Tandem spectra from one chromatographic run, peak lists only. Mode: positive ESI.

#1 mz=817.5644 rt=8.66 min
     m/z (Th)    norm. int.
     330.1320            85
     470.0406            24
     530.0594            23
     532.0727            31
     544.0750            21
     547.0658            21
     576.0453            20
     618.2169            24
     698.1970            19
     721.3251            21
     738.3835            30
     739.3035            30
     756.2628            39
     757.2613            22
     758.2906            23
     759.3826            33
     770.4573            24
     772.4058            27
     775.5141            18
     781.3914            28
     782.3466            29
     797.4037            33
     797.9465            34
     798.4494            91
     799.3188            70
     799.5455            23
     800.3904           100
     801.3140            26

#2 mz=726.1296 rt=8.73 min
     m/z (Th)    norm. int.
     332.0978            14
     381.0807            14
     382.1573            13
     396.2061            21
     412.1476           100
     413.1449            35
     414.0979            28
     415.1786            17
     419.9644            14
     433.9436            18
     566.3241            45
     567.4331            19
     587.1248            18
     592.2347            14
     638.4446            39
     639.4320            24
     688.2199            23
     689.2942            45
     690.4169            20
     691.3867            14
     694.2761            18
     706.1639            22
     706.4121            67
     707.4111            48
     708.1201            25
     708.3623            66
     709.2725            31
     710.4052            14

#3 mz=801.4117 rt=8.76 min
     m/z (Th)    norm. int.
     342.9004            17
     413.0623            18
     445.8457            14
     456.9480            12
     522.0513            12
     525.0105            15
     528.2264            14
     553.3032            14
     560.0229            13
     588.1782            13
     631.2963            12
     721.4644            13
     724.1495            23
     739.2583            13
     741.3686            17
     742.3549            14
     747.3854            19
     759.3177            14
     764.3875            18
     765.3814            20
     768.3812            14
     781.4158            39
     782.2498            52
     782.4943            29
     783.4006            58
     784.3053           100
     785.3231            19
     799.4296            17

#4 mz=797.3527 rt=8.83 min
     m/z (Th)    norm. int.
     285.0170            31
     369.9376            16
     374.9328            23
     380.1943            19
     393.0810            26
     396.1494            17
     424.9165            21
     436.1798            15
     472.1445            16
     480.1416            16
     494.0184            19
     664.2502            19
     737.7032            19
     738.2936            28
     759.3140            28
     760.1595            17
     760.3999            17
     761.4803            23
     762.3604            25
     764.4286            21
     765.4284            24
     769.4415            24
     777.2373            18
     777.4395            26
     778.2665            71
     779.2683           100
     780.2749            57
     780.5541            23

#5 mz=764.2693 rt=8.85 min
     m/z (Th)    norm. int.
     355.1072            18
     380.1778            44
     382.1260            25
     384.1712            40
     396.1065            21
     398.0812            34
     410.0563            27
     412.1671           100
     413.1080            28
     414.0991            56
     415.1773            42
     447.0687            20
     452.0634            20
     467.1365            29
     510.1617            36
     646.1816            18
     702.3022            26
     705.2509            26
     726.3214            28
     727.2985            17
     744.0472            26
     744.4735            85
     744.9091            22
     745.3511            99
     746.2765            59
     747.2806            45
     748.3975            19
     762.4620            38

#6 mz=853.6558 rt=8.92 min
     m/z (Th)    norm. int.
     380.2346            24
     396.1474            31
     398.2307            52
     406.9018            16
     409.0201            16
     425.1272            16
     426.1620            26
     444.0959            27
     448.1723            19
     526.1473            20
     539.0247            16
     542.0482            16
     625.2720            17
     655.1681            17
     673.0845            17
     765.3464            16
     773.4433            16
     774.4623            16
     793.3480            22
     816.1523            20
     816.4119            26
     817.4872            31
     834.4528           100
     835.2454            75
     835.4713            47
     836.1390            20
     836.4391            86
     851.3776            31

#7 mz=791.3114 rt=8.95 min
     m/z (Th)    norm. int.
     288.9108            14
     302.8469            13
     332.9832            23
     362.9574            27
     380.1496            19
     396.2069            16
     427.0376            15
     444.9915            18
     478.0786            23
     494.0499            55
     495.0874            32
     522.0531            18
     523.8351            15
     526.1168            23
     668.5225            13
     702.4813            18
     718.3931            17
     729.3844            18
     737.3990            22
     754.3806            14
     755.3658            24
     760.5411            15
     771.3365            80
     772.3495            96
     773.3401           100
     774.4134            81
     775.4037            25
     789.5143            13

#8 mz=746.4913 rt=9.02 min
     m/z (Th)    norm. int.
     317.0054            41
     334.8557            20
     397.0121            19
     398.1371           100
     400.9596            19
     405.1458            17
     414.1433            19
     430.2668            27
     492.1307            17
     493.0674            34
     494.1242            69
     510.1160            20
     532.8680            21
     605.2269            19
     685.2163            36
     688.2617            26
     691.2646            19
     700.5523            22
     700.9923            20
     702.3700            18
     710.2801            31
     711.1861            22
     712.3760            19
     727.3345            81
     728.3535            77
     728.6553            23
     729.1848            50
     730.3599            32

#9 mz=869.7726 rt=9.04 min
     m/z (Th)    norm. int.
     341.1043            12
     380.1427            30
     395.1610            31
     396.1626            43
     397.1613            13
     398.0960           100
     399.1460            16
     426.1186            14
     441.0354            13
     497.0622            14
     509.1418            14
     512.0700            12
     534.0842            12
     537.0344            12
     706.4393            15
     707.3428            22
     724.2208            26
     797.5056            12
     809.3927            15
     810.3476            12
     833.5115            15
     849.3904            22
     850.4695            60
     851.4085            85
     851.5980            18
     852.4404            66
     853.5004            32
     867.5476            40

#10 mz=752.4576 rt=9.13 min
     m/z (Th)    norm. int.
     327.0466            20
     362.9159            36
     377.0546            10
     380.0616            12
     381.0861             9
     383.0027            12
     396.1312            18
     398.1479            10
     425.0552            11
     426.0587           100
     426.2877            11
     453.2353             9
     469.0262             9
     488.4905             9
     518.3688            10
     691.2535            11
     692.4616            16
     699.2747            16
     706.4298            12
     710.1704            14
     715.2899            17
     732.4964            27
     733.1422            23
     733.3605            28
     734.3387            63
     734.5178             9
     735.3802            42
     736.4093            15

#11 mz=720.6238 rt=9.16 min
     m/z (Th)    norm. int.
     260.1654             6
     278.9374             8
     325.9908            10
     375.0132             8
     381.7757             6
     388.9754             6
     396.1329           100
     397.1389            34
     398.1377            16
     442.1633             9
     444.0575            15
     469.1258             7
     489.6780             6
     537.2407             7
     656.1228             7
     662.3594             6
     683.2040            11
     683.4194             8
     684.2910             7
     685.3023             7
     686.3078            10
     688.4209             7
     701.0793            22
     701.3986            37
     702.3199            34
     702.5219             8
     703.0544            10
     703.3375            20

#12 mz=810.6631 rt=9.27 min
     m/z (Th)    norm. int.
     235.9877             3
     379.9563             2
     382.9722             2
     411.0846             3
     421.1462             3
     421.9755             2
     465.1825             2
     480.2189           100
     481.2055            24
     482.0784             3
     498.2239            95
     499.2011            26
     500.1114             2
     514.1057             2
     515.1111             2
     649.1151             3
     709.4194             5
     710.2347             3
     749.5069             3
     773.2861             3
     774.4910             4
     775.4146             4
     790.5078             4
     791.3253            10
     792.4140            10
     793.4623             7
     794.4575             3
     808.4740             3

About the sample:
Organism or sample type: Fungi
Acquired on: amaZon X
Preparation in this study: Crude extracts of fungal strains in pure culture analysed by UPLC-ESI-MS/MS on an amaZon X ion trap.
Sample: setting: root endosphere isolate; method: UPLC-ESI-MS/MS, amaZon X; material: crude extract of pure fungal culture
Project: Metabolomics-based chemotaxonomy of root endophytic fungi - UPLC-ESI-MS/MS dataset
